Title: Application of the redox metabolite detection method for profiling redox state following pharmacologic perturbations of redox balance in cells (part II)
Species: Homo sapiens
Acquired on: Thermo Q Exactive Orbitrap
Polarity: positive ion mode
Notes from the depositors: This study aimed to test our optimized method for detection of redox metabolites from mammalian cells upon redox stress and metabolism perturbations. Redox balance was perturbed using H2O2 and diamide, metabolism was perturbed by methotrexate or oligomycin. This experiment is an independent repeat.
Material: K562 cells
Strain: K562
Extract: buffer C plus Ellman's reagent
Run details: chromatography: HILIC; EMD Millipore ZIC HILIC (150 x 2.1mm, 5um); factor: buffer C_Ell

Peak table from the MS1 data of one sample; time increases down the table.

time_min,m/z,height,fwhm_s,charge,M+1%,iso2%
0.12,150.128,5.4e4,60,-,-,-
0.17,240.170,6.2e4,21,-,-,-
0.19,74.113,2.4e5,25,-,-,-
0.24,403.304,4.5e4,12,-,-,-
0.24,183.101,4.4e4,15,-,-,-
0.27,399.394,4.8e4,24,-,-,-
0.29,74.094,4.9e5,12,-,-,-
0.32,74.104,1.6e5,12,-,-,-
0.32,415.210,6.7e4,24,-,-,-
0.32,502.373,4.8e4,60,-,-,-
0.32,173.128,4.6e4,19,-,-,-
0.34,612.180,5.0e4,21,-,-,-
0.34,135.080,4.6e4,47,-,-,-
0.37,441.270,5.9e4,43,-,-,-
0.39,212.105,5.2e4,12,-,-,-
0.44,149.013,6.9e4,41,-,-,-
0.44,446.347,6.1e4,47,-,-,-
0.44,422.383,5.2e4,30,-,-,-
0.44,432.280,5.0e4,9,-,-,-
0.44,306.180,4.8e4,33,-,-,-
0.44,424.362,4.8e4,19,-,-,-
0.44,352.320,4.4e4,87,-,-,-
0.47,75.102,1.1e5,10,-,-,-
0.47,233.174,4.9e4,34,-,-,-
0.47,195.088,4.8e4,49,-,-,-
0.49,403.304,5.2e4,40,-,-,-
0.51,663.451,5.0e4,44,-,-,-
0.54,380.874,4.6e4,33,-,-,-
0.56,127.075,4.5e4,47,-,-,-
0.62,74.094,4.7e5,19,-,-,-
0.62,73.065,5.2e4,72,-,-,-
0.64,230.175,4.7e4,34,-,-,-
0.64,396.848,4.5e4,14,-,-,-
0.67,74.113,1.6e5,27,-,-,-
0.67,340.881,9.6e4,39,-,-,-
0.67,478.388,4.7e4,26,-,-,-
0.69,304.175,4.7e4,23,-,-,-
0.74,300.264,5.2e4,51,-,-,-
0.77,88.076,3.7e5,59,-,-,-
0.77,74.080,1.8e5,51,-,-,-
0.77,257.152,7.1e4,57,-,-,-
0.77,178.035,4.6e4,29,-,-,-
0.79,400.243,7.1e4,58,-,-,-
0.82,112.087,5.3e4,35,-,-,-
0.84,74.103,9.2e4,11,-,-,-
0.84,432.237,4.7e4,26,-,-,-
0.84,172.097,4.7e4,36,-,-,-
0.84,155.118,4.6e4,31,-,-,-
0.84,378.357,4.4e4,33,-,-,-
0.87,144.982,3.6e5,89,-,-,-
0.89,146.980,1.8e5,81,-,-,-
0.92,319.054,4.7e4,33,-,-,-
0.92,194.140,4.5e4,41,-,-,-
0.97,247.884,5.9e4,26,-,-,-
0.97,611.182,5.6e4,43,-,-,-
0.97,383.217,4.9e4,55,-,-,-
0.99,74.113,1.5e5,25,-,-,-
0.99,210.181,1.3e5,23,-,-,-
0.99,107.967,6.1e4,20,-,-,-
1.02,162.907,1.6e5,38,-,-,-
1.02,153.127,5.4e4,35,-,-,-
1.05,284.813,6.7e4,16,-,-,-
1.05,269.866,4.9e4,18,-,-,-
1.12,113.107,6.9e5,11,-,-,-
1.12,184.889,2.5e5,40,-,-,-
1.12,224.881,1.6e5,43,-,-,-
1.12,74.079,1.5e5,21,-,-,-
1.12,200.863,8.1e4,37,-,-,-
1.12,290.852,7.9e4,37,-,-,-
1.12,240.855,6.0e4,41,-,-,-
1.12,306.826,4.7e4,38,-,-,-
1.16,160.901,5.7e4,26,-,-,-
1.16,74.103,4.8e4,25,-,-,-
1.16,403.304,4.8e4,11,-,-,-
1.16,223.063,4.7e4,24,-,-,-
1.16,177.148,4.7e4,13,-,-,-
1.20,373.994,4.7e4,32,-,-,-
1.20,139.106,4.4e4,15,-,-,-
1.23,477.397,6.5e4,20,-,-,-
1.23,344.227,5.9e4,26,-,-,-
1.23,550.240,5.6e4,22,-,-,-
1.23,361.365,5.1e4,22,-,-,-
1.23,172.097,4.8e4,13,-,-,-
1.27,153.091,5.4e4,9,-,-,-
1.27,330.845,5.0e4,37,-,-,-
1.31,149.060,5.4e4,17,-,-,-
1.31,383.217,5.2e4,22,-,-,-
1.31,546.399,4.7e4,11,-,-,-
1.31,161.107,4.5e4,22,-,-,-
1.34,400.243,5.4e4,22,-,-,-
1.34,146.154,4.8e4,17,-,-,-
1.34,184.920,4.7e4,15,-,-,-
1.34,388.253,4.5e4,17,-,-,-
1.34,194.140,4.5e4,24,-,-,-
1.38,237.196,6.3e5,54,1,20,-
1.38,74.103,6.9e4,15,-,-,-
1.38,183.162,6.8e4,13,-,-,-
1.38,360.310,4.9e4,11,-,-,-
1.38,102.091,4.7e4,17,-,-,-
1.42,287.221,5.2e4,20,-,-,-
1.42,340.881,5.0e4,17,-,-,-
1.42,143.039,4.7e4,13,-,-,-
1.42,156.138,4.6e4,28,-,-,-
1.45,112.112,4.9e4,22,-,-,-
1.45,101.060,4.5e4,17,-,-,-
1.49,296.051,8.8e4,26,-,-,-
1.49,142.086,5.2e4,20,-,-,-
1.49,230.175,4.5e4,24,-,-,-
1.49,141.091,4.5e4,15,-,-,-
1.52,212.164,5.1e4,20,-,-,-
1.52,123.117,4.7e4,26,-,-,-
1.60,625.517,8.5e5,9,-,-,-
1.60,629.548,4.3e5,9,-,-,-
1.63,742.535,9.9e5,19,-,-,-
1.63,538.518,9.3e5,13,-,-,-
1.63,690.505,9.2e5,26,1,41,-
1.63,816.587,9.0e5,13,-,-,-
1.63,795.568,7.6e5,17,-,-,-
1.63,517.387,7.5e5,9,-,-,-
1.63,536.502,5.9e5,9,-,-,-
1.63,823.637,5.4e5,23,-,-,-
1.63,561.413,4.8e5,11,-,-,-
1.63,86.726,3.2e5,11,-,-,-
1.63,86.727,3.0e5,11,-,-,-
1.67,769.553,9.9e5,23,-,-,-
1.67,758.219,8.9e5,11,1,69,47
1.67,89.842,8.3e5,15,-,-,-
1.67,87.623,8.0e5,9,-,-,-
1.67,89.840,7.0e5,15,-,-,-
1.67,796.579,6.9e5,15,1,71,-
1.67,408.367,6.6e5,15,-,-,-
1.67,86.951,6.6e5,13,-,-,-
1.67,89.618,6.0e5,15,-,-,-
1.67,738.503,6.0e5,13,-,-,-
1.67,452.393,5.9e5,9,-,-,-
1.67,89.616,5.8e5,13,-,-,-
1.67,92.733,5.6e5,11,-,-,-
1.67,740.556,5.5e5,17,-,-,-
1.67,86.950,5.5e5,13,-,-,-
1.67,878.566,5.4e5,11,-,-,-
1.67,92.508,5.1e5,13,-,-,-
1.67,752.518,5.1e5,13,-,-,-
1.67,444.298,5.0e5,9,-,-,-
1.67,674.509,4.9e5,30,-,-,-
1.67,92.731,4.4e5,15,-,-,-
1.67,89.953,4.1e5,15,-,-,-
1.67,852.552,4.0e5,11,-,-,-
1.67,90.066,3.9e5,13,-,-,-
1.67,89.730,3.7e5,13,-,-,-
1.67,81.170,3.5e5,13,-,-,-
1.67,79.841,3.5e5,26,-,-,-
1.67,92.844,3.2e5,13,-,-,-
1.67,92.620,3.1e5,13,-,-,-
1.67,87.286,3.0e5,13,-,-,-
1.67,92.619,2.9e5,9,-,-,-
1.70,84.396,1.0e6,17,-,-,-
1.70,791.622,9.3e5,32,-,-,-
1.70,78.503,8.8e5,21,-,-,-
1.70,84.395,8.8e5,17,-,-,-
1.70,401.340,7.7e5,11,-,-,-
1.70,424.362,7.6e5,13,-,-,-
1.70,125.000,7.6e5,21,-,-,-
1.70,512.415,7.1e5,11,-,-,-
1.70,380.336,6.5e5,9,-,-,-
1.70,87.175,6.3e5,17,-,-,-
1.70,468.388,5.9e5,13,-,-,-
1.70,820.581,5.4e5,15,-,-,-
1.70,737.580,5.4e5,9,-,-,-
1.70,822.597,5.3e5,9,-,-,-
1.70,87.174,5.1e5,17,-,-,-
1.70,460.293,5.1e5,9,-,-,-
1.70,190.145,5.0e5,23,-,-,-
1.70,780.585,4.5e5,11,-,-,-
1.70,488.324,4.3e5,15,-,-,-
1.70,82.729,4.0e5,9,-,-,-
1.70,78.279,3.9e5,11,-,-,-
1.70,87.061,3.8e5,11,-,-,-
1.70,78.278,3.8e5,15,-,-,-
1.70,89.728,3.8e5,13,-,-,-
1.70,87.733,3.7e5,26,-,-,-
1.70,83.066,3.7e5,17,-,-,-
1.70,78.614,3.5e5,15,-,-,-
1.70,78.285,3.4e5,13,-,-,-
1.70,75.388,2.6e5,11,-,-,-
1.70,88.063,2.6e5,9,-,-,-
1.70,85.845,2.3e5,8,-,-,-
1.74,84.732,9.9e5,19,-,-,-
1.74,84.730,9.6e5,21,-,-,-
1.74,770.564,8.9e5,21,1,42,-
1.74,692.519,8.8e5,21,1,54,-
1.74,82.955,7.9e5,19,-,-,-
1.74,841.647,7.7e5,23,-,-,-
1.74,78.502,7.4e5,19,-,-,-
1.74,364.341,7.3e5,17,-,-,-
1.74,82.954,6.4e5,19,-,-,-
1.74,864.642,6.1e5,15,-,-,-
1.74,87.621,6.1e5,19,-,-,-
1.74,650.437,5.6e5,13,-,-,-
1.74,714.541,4.7e5,9,-,-,-
1.74,743.541,4.2e5,19,-,-,-
1.74,702.505,4.1e5,9,-,-,-
1.74,79.840,3.7e5,21,-,-,-
1.74,81.616,3.6e5,19,-,-,-
1.74,87.287,3.6e5,13,-,-,-
1.74,87.063,3.5e5,9,-,-,-
1.74,81.729,2.6e5,11,-,-,-
1.77,87.623,9.1e5,8,-,-,-
1.77,798.632,8.5e5,15,-,-,-
1.77,78.174,7.8e5,25,-,-,-
1.77,728.555,7.0e5,38,1,64,-
1.77,700.526,5.8e5,23,-,-,-
1.77,287.148,5.2e5,8,-,-,-
1.77,360.179,5.1e5,11,-,-,-
1.77,336.310,4.6e5,15,-,-,-
1.77,82.950,3.1e5,21,-,-,-
1.77,326.304,3.1e5,13,-,-,-
1.81,689.557,9.4e5,23,-,-,-
1.81,585.269,7.6e5,8,-,-,-
1.81,316.320,7.0e5,19,-,-,-
1.81,78.173,6.9e5,26,-,-,-
1.81,680.511,6.2e5,19,-,-,-
1.81,550.386,5.9e5,15,-,-,-
1.81,700.569,5.5e5,11,-,-,-
1.81,665.530,5.4e5,13,-,-,-
1.81,87.735,5.1e5,28,-,-,-
1.81,409.179,5.0e5,8,-,-,-
1.81,502.040,5.0e5,8,-,-,-
1.81,459.993,5.0e5,8,-,-,-
1.81,81.618,4.3e5,13,-,-,-
1.81,249.184,4.3e5,60,-,-,-
1.81,800.649,4.1e5,19,-,-,-
1.81,688.522,3.9e5,17,-,-,-
1.81,83.067,3.7e5,21,-,-,-
1.85,456.052,7.1e5,8,-,-,-
1.85,570.354,6.9e5,17,-,-,-
1.85,568.338,6.6e5,15,-,-,-
1.85,382.294,4.2e5,8,-,-,-
1.85,369.350,4.0e5,11,-,-,-
1.85,506.360,3.7e5,11,-,-,-
1.85,213.098,3.3e5,8,-,-,-
1.85,546.354,2.8e5,11,-,-,-
1.88,480.307,8.4e5,15,-,-,-
1.88,549.977,4.9e5,8,-,-,-
1.88,144.138,3.5e5,15,-,-,-
1.88,776.640,3.3e5,15,-,-,-
1.90,308.206,5.2e4,11,-,-,-
1.92,273.253,1.0e6,19,-,-,-
1.92,812.669,9.5e5,41,-,-,-
1.92,482.359,9.4e5,21,-,-,-
1.92,209.153,7.4e5,13,-,-,-
1.92,87.623,7.2e5,15,-,-,-
1.92,480.344,6.9e5,19,-,-,-
1.92,330.336,6.7e5,21,-,-,-
1.92,438.297,6.7e5,19,-,-,-
1.92,544.338,5.6e5,19,-,-,-
1.92,643.223,5.5e5,11,-,-,-
1.92,508.375,5.4e5,19,-,-,-
1.92,500.303,4.2e5,9,-,-,-
1.92,239.127,4.0e5,8,-,-,-
1.92,466.328,4.0e5,17,-,-,-
1.92,158.154,3.6e5,11,-,-,-
1.95,264.180,1.0e6,9,-,-,-
1.95,454.292,7.5e5,13,-,-,-
1.95,510.354,5.2e5,17,-,-,-
1.95,464.282,3.6e5,13,-,-,-
1.99,669.202,7.8e5,11,-,-,-
1.99,91.053,7.8e5,11,-,-,-
1.99,815.690,6.6e5,51,-,-,-
1.99,274.273,5.9e5,17,-,-,-
1.99,393.157,5.6e5,11,-,-,-
1.99,237.195,5.2e5,62,-,-,-
1.99,564.357,4.2e5,6,-,-,-
1.99,220.133,4.2e5,13,-,-,-
1.99,802.626,2.9e5,9,-,-,-
2.02,476.305,1.0e6,9,-,-,-
2.02,532.083,9.4e5,11,-,-,-
2.02,787.663,7.5e5,56,-,-,-
2.02,706.585,5.9e5,23,-,-,-
2.02,494.140,5.1e5,9,-,-,-
2.02,95.040,4.8e5,9,-,-,-
2.02,760.674,4.5e5,13,-,-,-
2.02,483.326,4.2e5,15,-,-,-
2.02,438.169,4.1e5,9,-,-,-
2.02,495.326,3.9e5,15,-,-,-
2.02,163.133,3.3e5,11,-,-,-
2.02,799.667,3.0e5,30,-,-,-
2.02,300.289,3.0e5,15,-,-,-
2.02,90.513,1.6e5,13,-,-,-
2.06,468.307,7.6e5,17,-,-,-
2.06,450.320,5.2e5,15,-,-,-
2.06,308.169,3.6e5,7,-,-,-
2.06,302.304,3.0e5,19,-,-,-
2.09,289.247,7.6e5,9,-,-,-
2.09,144.138,3.1e5,39,-,-,-
2.09,700.525,2.1e5,24,-,-,-
2.09,743.541,1.5e5,9,-,-,-
2.13,459.067,3.3e5,9,-,-,-
2.16,315.263,7.2e5,11,-,-,-
2.16,170.096,4.1e5,56,-,-,-
2.16,114.066,3.9e5,32,-,-,-
2.16,761.643,3.7e5,15,-,-,-
2.16,214.180,3.3e5,9,-,-,-
2.16,759.633,2.7e5,34,-,-,-
2.16,280.237,2.6e5,11,-,-,-
2.16,844.672,2.6e5,19,-,-,-
2.16,860.612,2.5e5,17,-,-,-
2.16,538.518,2.0e5,13,-,-,-
2.16,163.075,1.9e5,11,-,-,-
2.16,764.556,1.8e5,9,-,-,-
2.16,78.285,1.6e5,15,-,-,-
2.16,172.133,1.3e5,9,-,-,-
2.20,516.007,5.3e5,9,-,-,-
2.20,219.112,5.1e5,9,-,-,-
2.20,246.155,4.6e5,6,-,-,-
2.20,125.090,4.4e5,13,-,-,-
2.20,167.154,4.3e5,54,-,-,-
2.20,464.372,3.3e5,37,-,-,-
2.20,351.100,2.3e5,13,-,-,-
2.20,798.632,2.3e5,24,-,-,-
2.20,159.149,1.9e5,32,-,-,-
2.20,143.154,1.8e5,13,-,-,-
2.20,741.525,1.7e5,11,-,-,-
2.20,605.549,1.7e5,17,-,-,-
2.20,701.528,1.2e5,9,-,-,-
2.24,222.031,8.7e5,6,-,-,-
2.24,601.267,6.9e5,11,-,-,-
2.24,202.086,5.2e5,9,-,-,-
2.24,396.158,3.6e5,11,-,-,-
2.24,144.982,3.0e5,37,-,-,-
2.24,356.279,2.9e5,47,-,-,-
2.24,374.170,2.3e5,11,-,-,-
2.24,177.127,2.1e5,15,-,-,-
2.24,729.559,2.0e5,19,-,-,-
2.24,819.607,2.0e5,19,-,-,-
2.24,433.330,1.8e5,30,-,-,-
2.24,187.126,1.8e5,28,-,-,-
2.24,419.228,1.6e5,9,-,-,-
2.24,440.266,1.6e5,15,-,-,-
2.24,136.075,1.6e5,9,-,-,-
2.27,184.060,8.5e5,11,-,-,-
2.27,454.109,6.0e5,11,-,-,-
2.27,196.096,4.6e5,11,-,-,-
2.27,870.690,2.6e5,34,-,-,-
2.27,603.533,1.9e5,11,-,-,-
2.27,776.552,1.8e5,17,-,-,-
2.27,190.107,1.8e5,30,-,-,-
2.27,347.214,1.8e5,13,-,-,-
2.27,869.679,1.6e5,22,-,-,-
2.27,146.980,1.6e5,32,-,-,-
2.27,119.085,1.6e5,34,-,-,-
2.27,801.652,1.5e5,24,-,-,-
2.27,158.117,1.4e5,26,-,-,-
2.27,774.540,1.4e5,9,-,-,-
2.27,532.383,1.1e5,15,-,-,-
2.31,187.119,3.3e5,11,-,-,-
2.31,420.304,3.0e5,13,-,-,-
2.31,308.069,2.8e5,19,-,-,-
2.31,194.084,2.8e5,28,-,-,-
2.31,204.123,1.7e5,17,-,-,-
2.31,227.175,1.4e5,19,-,-,-
2.31,78.286,1.1e5,13,-,-,-
2.34,212.149,6.7e5,13,-,-,-
2.34,177.112,3.4e5,15,-,-,-
2.34,428.373,2.6e5,32,-,-,-
2.34,214.090,2.4e5,34,-,-,-
2.34,133.086,2.0e5,13,-,-,-
2.34,799.541,1.6e5,19,-,-,-
2.34,163.133,1.6e5,28,-,-,-
2.38,213.098,3.7e5,41,-,-,-
2.38,725.556,2.2e5,24,-,-,-
2.38,576.410,1.1e5,13,-,-,-
2.38,799.601,9.4e4,9,-,-,-
2.38,648.627,9.3e4,11,-,-,-
2.42,114.091,1.0e6,28,-,-,-
2.42,282.122,5.4e5,24,-,-,-
2.42,184.181,2.3e5,41,-,-,-
2.42,428.275,2.2e5,34,-,-,-
2.42,131.162,1.8e5,24,-,-,-
2.42,706.582,1.7e5,15,-,-,-
2.42,228.232,1.7e5,28,-,-,-
2.42,251.185,1.3e5,17,-,-,-
2.42,308.206,9.7e4,24,-,-,-
2.45,146.165,9.6e5,34,-,-,-
2.45,239.066,2.2e5,17,-,-,-
2.45,214.107,2.1e5,15,-,-,-
2.45,169.133,1.6e5,13,-,-,-
2.45,100.112,1.1e5,19,-,-,-
2.45,432.106,1.1e5,15,-,-,-
2.45,438.378,8.4e4,9,-,-,-
2.49,127.039,7.1e5,11,-,-,-
2.49,167.081,2.7e5,13,-,-,-
2.49,788.672,2.7e5,13,-,-,-
2.49,267.144,2.0e5,15,-,-,-
2.49,83.060,1.6e5,22,-,-,-
2.49,737.579,1.2e5,24,-,-,-
2.49,178.086,1.1e5,17,-,-,-
2.49,81.618,1.1e5,13,-,-,-
2.49,537.166,1.1e5,15,-,-,-
2.52,197.081,5.4e5,11,-,-,-
2.52,331.001,2.6e5,39,-,-,-
